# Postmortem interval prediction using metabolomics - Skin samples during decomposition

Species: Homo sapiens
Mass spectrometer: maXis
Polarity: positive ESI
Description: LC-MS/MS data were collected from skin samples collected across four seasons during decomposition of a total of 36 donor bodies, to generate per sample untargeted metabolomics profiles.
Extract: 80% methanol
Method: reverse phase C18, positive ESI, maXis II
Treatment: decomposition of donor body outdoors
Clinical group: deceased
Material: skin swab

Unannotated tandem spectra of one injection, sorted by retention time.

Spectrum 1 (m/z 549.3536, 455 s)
Peak m/z & Relative \\
185.1146 & 67 \\
191.0082 & 11 \\
247.0671 & 12 \\
265.0828 & 85 \\
266.0860 & 10 \\
321.1453 & 18 \\
405.2333 & 34 \\
409.1989 & 143 \\
410.2043 & 15 \\
549.3519 & 999 \\

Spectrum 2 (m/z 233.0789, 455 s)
Peak m/z & Relative \\
231.3916 & 46 \\
233.0783 & 999 \\

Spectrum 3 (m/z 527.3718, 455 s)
Peak m/z & Relative \\
135.0805 & 230 \\
145.1249 & 726 \\
177.0548 & 260 \\
187.0374 & 216 \\
243.0987 & 368 \\
251.0524 & 347 \\
381.1769 & 197 \\
387.2163 & 442 \\
525.3834 & 385 \\
527.3718 & 999 \\

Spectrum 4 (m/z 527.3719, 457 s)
Peak m/z & Relative \\
89.0619 & 206 \\
145.1220 & 953 \\
179.0694 & 181 \\
223.0608 & 429 \\
251.0555 & 517 \\
269.0718 & 246 \\
325.1297 & 541 \\
381.1927 & 999 \\
525.3809 & 177 \\
527.3762 & 738 \\

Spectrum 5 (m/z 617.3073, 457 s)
Peak m/z & Relative \\
167.0646 & 185 \\
259.0364 & 229 \\
269.1317 & 136 \\
315.1069 & 122 \\
389.1700 & 132 \\
411.3435 & 149 \\
543.2322 & 116 \\
614.4401 & 104 \\
615.3375 & 279 \\
617.3047 & 999 \\

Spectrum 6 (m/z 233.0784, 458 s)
Peak m/z & Relative \\
185.9790 & 42 \\
233.0782 & 999 \\

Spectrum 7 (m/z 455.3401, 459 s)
Peak m/z & Relative \\
177.0437 & 63 \\
231.1905 & 63 \\
301.2287 & 62 \\
341.2861 & 94 \\
397.3165 & 94 \\
413.1750 & 121 \\
435.3788 & 108 \\
437.3292 & 89 \\
453.3373 & 183 \\
455.3352 & 999 \\

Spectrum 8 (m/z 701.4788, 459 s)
Peak m/z & Relative \\
125.0820 & 24 \\
184.0756 & 55 \\
296.2291 & 25 \\
341.2791 & 51 \\
365.0851 & 26 \\
365.1408 & 72 \\
391.2452 & 22 \\
430.2457 & 27 \\
698.5411 & 30 \\
701.4807 & 999 \\

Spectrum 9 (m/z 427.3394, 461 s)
Peak m/z & Relative \\
157.1190 & 17 \\
163.0753 & 16 \\
219.2190 & 19 \\
243.1809 & 19 \\
273.0294 & 49 \\
280.2024 & 17 \\
365.3104 & 16 \\
407.3555 & 18 \\
425.3332 & 33 \\
427.3412 & 999 \\

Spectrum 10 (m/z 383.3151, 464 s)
Peak m/z & Relative \\
102.0537 & 50 \\
173.1552 & 64 \\
202.9543 & 75 \\
252.2428 & 49 \\
265.2586 & 71 \\
295.1730 & 47 \\
363.2840 & 55 \\
381.1425 & 82 \\
381.2682 & 140 \\
383.3121 & 999 \\

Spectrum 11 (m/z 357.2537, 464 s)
Peak m/z & Relative \\
111.1222 & 84 \\
145.0975 & 64 \\
163.0774 & 157 \\
217.0961 & 111 \\
231.1090 & 63 \\
245.1334 & 62 \\
255.1875 & 100 \\
355.2082 & 71 \\
355.2857 & 667 \\
357.2496 & 999 \\

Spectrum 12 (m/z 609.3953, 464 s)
Peak m/z & Relative \\
97.1017 & 34 \\
199.1441 & 38 \\
305.2565 & 32 \\
309.2662 & 67 \\
327.2305 & 85 \\
409.3479 & 34 \\
607.3527 & 40 \\
607.3928 & 57 \\
607.4668 & 51 \\
609.3932 & 999 \\

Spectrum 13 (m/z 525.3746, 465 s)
Peak m/z & Relative \\
111.0435 & 78 \\
163.1505 & 66 \\
175.1460 & 61 \\
207.1404 & 69 \\
207.1850 & 62 \\
241.1008 & 69 \\
263.0573 & 82 \\
267.1189 & 67 \\
523.3475 & 692 \\
525.3704 & 999 \\

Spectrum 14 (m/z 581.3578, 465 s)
Peak m/z & Relative \\
150.0162 & 363 \\
285.2078 & 357 \\
337.0744 & 357 \\
340.3058 & 363 \\
449.1984 & 999 \\
455.2251 & 564 \\
459.1850 & 357 \\
506.2423 & 374 \\
579.2801 & 380 \\
579.3663 & 558 \\

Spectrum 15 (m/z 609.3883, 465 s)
Peak m/z & Relative \\
171.1343 & 116 \\
182.0887 & 133 \\
310.2928 & 93 \\
325.1733 & 116 \\
387.1909 & 98 \\
414.3683 & 80 \\
499.1140 & 93 \\
606.4113 & 128 \\
607.3972 & 167 \\
609.3954 & 999 \\

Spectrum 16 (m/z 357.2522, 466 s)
Peak m/z & Relative \\
163.0679 & 78 \\
218.1024 & 110 \\
255.1833 & 83 \\
268.9972 & 147 \\
313.2736 & 108 \\
319.2857 & 97 \\
337.3126 & 115 \\
355.2407 & 296 \\
355.2821 & 551 \\
357.2534 & 999 \\

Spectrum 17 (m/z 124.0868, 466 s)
Peak m/z & Relative \\
124.0868 & 999 \\
124.2787 & 50 \\

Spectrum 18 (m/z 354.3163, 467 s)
Peak m/z & Relative \\
97.0197 & 573 \\
175.1129 & 766 \\
213.1249 & 360 \\
221.2228 & 393 \\
263.2260 & 380 \\
320.3033 & 313 \\
331.2984 & 999 \\
332.3037 & 420 \\
335.2981 & 366 \\
336.3290 & 266 \\

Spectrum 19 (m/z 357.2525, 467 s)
Peak m/z & Relative \\
96.0877 & 146 \\
191.1616 & 141 \\
209.1906 & 162 \\
246.1390 & 125 \\
273.1910 & 127 \\
319.3002 & 127 \\
341.2914 & 178 \\
355.2846 & 717 \\
355.3264 & 185 \\
357.2575 & 999 \\

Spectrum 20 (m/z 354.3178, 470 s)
Peak m/z & Relative \\
101.0448 & 435 \\
153.1654 & 683 \\
167.1416 & 452 \\
253.2791 & 461 \\
270.2389 & 606 \\
280.2645 & 478 \\
318.3215 & 546 \\
331.3109 & 973 \\
335.2844 & 521 \\
354.3182 & 999 \\

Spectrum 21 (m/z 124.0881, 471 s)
Peak m/z & Relative \\
123.0930 & 143 \\
124.0551 & 133 \\
124.0884 & 999 \\

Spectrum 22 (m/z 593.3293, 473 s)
Peak m/z & Relative \\
153.1314 & 61 \\
179.1127 & 77 \\
262.9864 & 59 \\
279.2377 & 57 \\
391.2144 & 58 \\
537.2717 & 109 \\
575.4614 & 58 \\
591.3328 & 92 \\
591.4240 & 83 \\
593.3326 & 999 \\

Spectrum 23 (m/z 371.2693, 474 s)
Peak m/z & Relative \\
81.0608 & 96 \\
97.1072 & 107 \\
189.1323 & 84 \\
231.1107 & 135 \\
245.0800 & 78 \\
245.1295 & 146 \\
351.2608 & 90 \\
353.3154 & 93 \\
369.1290 & 77 \\
371.2708 & 999 \\

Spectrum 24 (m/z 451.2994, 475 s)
Peak m/z & Relative \\
125.0924 & 103 \\
127.0793 & 194 \\
160.1345 & 231 \\
193.0547 & 103 \\
203.1296 & 109 \\
352.2500 & 102 \\
411.1630 & 152 \\
413.3487 & 171 \\
449.3445 & 292 \\
451.3036 & 999 \\

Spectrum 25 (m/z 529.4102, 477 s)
Peak m/z & Relative \\
149.1334 & 65 \\
175.1479 & 59 \\
189.1648 & 55 \\
201.1586 & 104 \\
329.2658 & 61 \\
467.3639 & 55 \\
468.3398 & 48 \\
468.3760 & 50 \\
527.3624 & 63 \\
529.4064 & 999 \\

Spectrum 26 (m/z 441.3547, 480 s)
Peak m/z & Relative \\
149.1331 & 37 \\
201.1158 & 38 \\
268.1797 & 36 \\
405.3072 & 68 \\
423.3771 & 37 \\
425.3434 & 90 \\
426.3439 & 46 \\
439.3032 & 73 \\
439.3416 & 70 \\
441.3555 & 999 \\

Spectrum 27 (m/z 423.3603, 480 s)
Peak m/z & Relative \\
85.1122 & 350 \\
109.1015 & 314 \\
159.1177 & 319 \\
180.9822 & 335 \\
198.2235 & 319 \\
243.1933 & 314 \\
269.2236 & 592 \\
293.1083 & 623 \\
385.2845 & 412 \\
423.3610 & 999 \\

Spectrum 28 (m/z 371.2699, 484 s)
Peak m/z & Relative \\
176.1366 & 54 \\
189.0906 & 48 \\
211.1431 & 57 \\
245.0968 & 47 \\
245.1426 & 53 \\
265.8896 & 50 \\
352.1873 & 69 \\
353.3215 & 47 \\
369.2925 & 56 \\
371.2703 & 999 \\

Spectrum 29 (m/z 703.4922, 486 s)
Peak m/z & Relative \\
85.0953 & 50 \\
141.1689 & 67 \\
193.0851 & 58 \\
237.0091 & 60 \\
337.1056 & 105 \\
338.0590 & 65 \\
409.2200 & 48 \\
701.4360 & 60 \\
701.4897 & 66 \\
703.4891 & 999 \\

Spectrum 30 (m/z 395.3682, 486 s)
Peak m/z & Relative \\
147.1212 & 175 \\
157.1007 & 186 \\
159.1201 & 165 \\
161.1012 & 231 \\
241.1790 & 180 \\
337.0898 & 170 \\
338.1014 & 247 \\
393.2947 & 727 \\
393.3550 & 425 \\
395.3675 & 999 \\

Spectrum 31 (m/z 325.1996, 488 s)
Peak m/z & Relative \\
97.1002 & 72 \\
227.1696 & 85 \\
229.1215 & 74 \\
238.7449 & 30 \\
269.1423 & 97 \\
307.3314 & 77 \\
323.1846 & 112 \\
323.2538 & 27 \\
325.2031 & 999 \\

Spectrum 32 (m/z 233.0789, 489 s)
Peak m/z & Relative \\
232.1319 & 58 \\
232.9521 & 54 \\
233.0257 & 170 \\
233.0768 & 999 \\
233.2166 & 41 \\

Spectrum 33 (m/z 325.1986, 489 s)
Peak m/z & Relative \\
156.0462 & 68 \\
265.0256 & 46 \\
266.2495 & 74 \\
267.2389 & 74 \\
285.2248 & 74 \\
285.2666 & 101 \\
325.1953 & 999 \\

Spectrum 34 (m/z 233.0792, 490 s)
Peak m/z & Relative \\
109.0708 & 233 \\
203.6081 & 66 \\
233.0810 & 999 \\

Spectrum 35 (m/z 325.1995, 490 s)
Peak m/z & Relative \\
95.0826 & 91 \\
123.1034 & 95 \\
162.1001 & 100 \\
185.1377 & 120 \\
249.2465 & 100 \\
257.2222 & 95 \\
267.2693 & 144 \\
285.2781 & 321 \\
303.2913 & 113 \\
325.2019 & 999 \\

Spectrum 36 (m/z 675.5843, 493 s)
Peak m/z & Relative \\
142.9926 & 41 \\
311.2556 & 44 \\
377.2660 & 102 \\
378.2636 & 35 \\
395.2749 & 999 \\
396.2708 & 218 \\
397.2811 & 54 \\
535.4268 & 127 \\
536.4135 & 55 \\
675.5942 & 229 \\

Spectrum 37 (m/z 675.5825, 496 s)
Peak m/z & Relative \\
111.0463 & 84 \\
117.0966 & 99 \\
233.1777 & 140 \\
291.2091 & 115 \\
311.2517 & 119 \\
395.2732 & 999 \\
396.1943 & 87 \\
396.2721 & 210 \\
536.4379 & 117 \\
537.4347 & 147 \\

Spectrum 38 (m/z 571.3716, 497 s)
Peak m/z & Relative \\
229.1537 & 13 \\
305.0733 & 28 \\
367.2431 & 36 \\
431.2187 & 204 \\
432.1818 & 15 \\
432.2142 & 24 \\
445.2242 & 16 \\
533.4100 & 14 \\
569.4202 & 25 \\
571.3709 & 999 \\

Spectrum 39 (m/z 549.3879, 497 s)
Peak m/z & Relative \\
111.0476 & 429 \\
129.0574 & 299 \\
137.0348 & 522 \\
265.0827 & 993 \\
266.0945 & 250 \\
295.2066 & 310 \\
327.2569 & 999 \\
405.2350 & 291 \\
409.2322 & 442 \\
410.2378 & 254 \\

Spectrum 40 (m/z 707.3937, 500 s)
Peak m/z & Relative \\
115.0786 & 62 \\
117.0922 & 60 \\
175.1358 & 122 \\
233.1764 & 98 \\
365.1357 & 53 \\
577.2601 & 102 \\
651.3043 & 47 \\
651.3444 & 50 \\
705.3620 & 51 \\
707.3929 & 999 \\

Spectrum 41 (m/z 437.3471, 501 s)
Peak m/z & Relative \\
85.0946 & 229 \\
98.9845 & 342 \\
109.1005 & 245 \\
161.1361 & 232 \\
177.1658 & 293 \\
223.1423 & 277 \\
237.1589 & 403 \\
377.3222 & 999 \\
379.2937 & 358 \\
399.2976 & 947 \\

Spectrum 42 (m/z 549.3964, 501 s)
Peak m/z & Relative \\
129.0526 & 718 \\
137.0378 & 797 \\
265.0888 & 881 \\
277.2250 & 405 \\
295.2271 & 483 \\
327.2589 & 857 \\
328.2552 & 409 \\
405.2402 & 441 \\
409.2245 & 388 \\
549.3915 & 999 \\

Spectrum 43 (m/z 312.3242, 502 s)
Peak m/z & Relative \\
137.0983 & 44 \\
171.1021 & 61 \\
187.1494 & 45 \\
201.1599 & 35 \\
228.2428 & 44 \\
239.2041 & 23 \\
260.7744 & 16 \\
293.1936 & 41 \\
310.3102 & 31 \\
312.3273 & 999 \\

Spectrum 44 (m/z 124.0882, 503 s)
Peak m/z & Relative \\
123.9586 & 102 \\
124.0432 & 36 \\
124.0867 & 999 \\

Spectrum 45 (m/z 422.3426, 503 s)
Peak m/z & Relative \\
161.1344 & 215 \\
175.1476 & 224 \\
177.1252 & 197 \\
193.1622 & 220 \\
201.1655 & 331 \\
217.1907 & 291 \\
219.1703 & 361 \\
327.2695 & 999 \\
339.2577 & 289 \\
340.2773 & 287 \\

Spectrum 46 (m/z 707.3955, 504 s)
Peak m/z & Relative \\
115.0767 & 74 \\
117.0930 & 93 \\
175.1320 & 42 \\
297.0270 & 50 \\
319.2176 & 35 \\
337.1134 & 58 \\
365.1354 & 33 \\
651.3104 & 71 \\
652.3353 & 35 \\
707.3967 & 999 \\

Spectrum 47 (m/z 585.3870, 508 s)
Peak m/z & Relative \\
197.0479 & 49 \\
211.1254 & 43 \\
381.2256 & 88 \\
381.2586 & 93 \\
382.2773 & 62 \\
445.1399 & 45 \\
445.2336 & 153 \\
446.2344 & 118 \\
583.4591 & 98 \\
585.3915 & 999 \\

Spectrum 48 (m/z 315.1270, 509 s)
Peak m/z & Relative \\
123.1067 & 119 \\
129.1310 & 107 \\
148.9841 & 122 \\
149.0623 & 999 \\
190.1501 & 117 \\
236.2074 & 117 \\
246.2300 & 171 \\
256.2348 & 144 \\
297.2653 & 71 \\
313.0779 & 80 \\

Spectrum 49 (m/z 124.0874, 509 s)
Peak m/z & Relative \\
83.0638 & 94 \\
124.0882 & 999 \\

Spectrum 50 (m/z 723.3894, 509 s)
Peak m/z & Relative \\
365.1664 & 35 \\
465.2063 & 35 \\
499.1074 & 27 \\
521.2745 & 61 \\
555.2073 & 28 \\
611.2549 & 54 \\
667.3300 & 110 \\
668.3041 & 28 \\
721.4144 & 32 \\
723.3916 & 999 \\

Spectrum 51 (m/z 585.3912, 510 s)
Peak m/z & Relative \\
95.0817 & 26 \\
161.1293 & 27 \\
233.1545 & 26 \\
341.2607 & 69 \\
381.2599 & 32 \\
445.2353 & 165 \\
446.1825 & 34 \\
446.2348 & 40 \\
583.4562 & 62 \\
585.3900 & 999 \\

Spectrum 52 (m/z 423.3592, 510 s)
Peak m/z & Relative \\
95.0818 & 594 \\
119.0646 & 529 \\
180.9929 & 729 \\
187.1478 & 605 \\
257.2204 & 605 \\
293.1184 & 582 \\
327.2655 & 552 \\
363.3003 & 999 \\
385.2865 & 923 \\
405.3434 & 564 \\

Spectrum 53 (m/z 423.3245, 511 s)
Peak m/z & Relative \\
139.0550 & 87 \\
180.9909 & 160 \\
203.0614 & 93 \\
217.1589 & 96 \\
271.2506 & 88 \\
327.2754 & 109 \\
363.2074 & 85 \\
385.2797 & 109 \\
405.3592 & 84 \\
423.3213 & 999 \\

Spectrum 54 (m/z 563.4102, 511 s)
Peak m/z & Relative \\
111.0411 & 113 \\
129.0598 & 228 \\
215.1142 & 121 \\
279.0802 & 131 \\
307.1656 & 108 \\
325.2020 & 119 \\
327.2551 & 129 \\
341.2746 & 999 \\
342.2779 & 310 \\
561.4056 & 205 \\

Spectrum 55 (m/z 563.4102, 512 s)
Peak m/z & Relative \\
129.0582 & 121 \\
215.1201 & 162 \\
273.1929 & 118 \\
341.2717 & 999 \\
342.2420 & 129 \\
342.2730 & 199 \\
343.2769 & 139 \\
419.2609 & 169 \\
561.4149 & 111 \\
563.4105 & 197 \\

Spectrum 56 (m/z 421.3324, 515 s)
Peak m/z & Relative \\
89.0634 & 72 \\
173.1414 & 114 \\
180.9858 & 141 \\
191.1693 & 104 \\
203.1864 & 107 \\
217.1597 & 228 \\
222.1508 & 60 \\
243.1779 & 76 \\
293.2041 & 78 \\
421.3286 & 999 \\

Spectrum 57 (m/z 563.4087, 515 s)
Peak m/z & Relative \\
82.9855 & 91 \\
129.0571 & 124 \\
197.1199 & 180 \\
256.2090 & 118 \\
341.2665 & 999 \\
342.2124 & 105 \\
361.2388 & 89 \\
423.2536 & 145 \\
561.4262 & 96 \\
561.4752 & 114 \\

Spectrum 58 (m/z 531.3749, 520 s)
Peak m/z & Relative \\
161.1311 & 104 \\
185.1237 & 131 \\
245.1093 & 115 \\
265.0848 & 302 \\
372.1797 & 112 \\
391.2148 & 171 \\
405.2053 & 191 \\
406.2266 & 135 \\
529.3206 & 119 \\
531.3684 & 999 \\

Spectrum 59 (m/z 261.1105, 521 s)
Peak m/z & Relative \\
227.1667 & 999 \\

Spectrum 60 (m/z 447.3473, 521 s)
Peak m/z & Relative \\
121.1060 & 215 \\
253.1899 & 314 \\
393.3484 & 418 \\
394.3344 & 222 \\
411.3153 & 290 \\
411.3598 & 858 \\
412.3499 & 205 \\
429.3733 & 206 \\
445.2290 & 372 \\
447.3419 & 999 \\
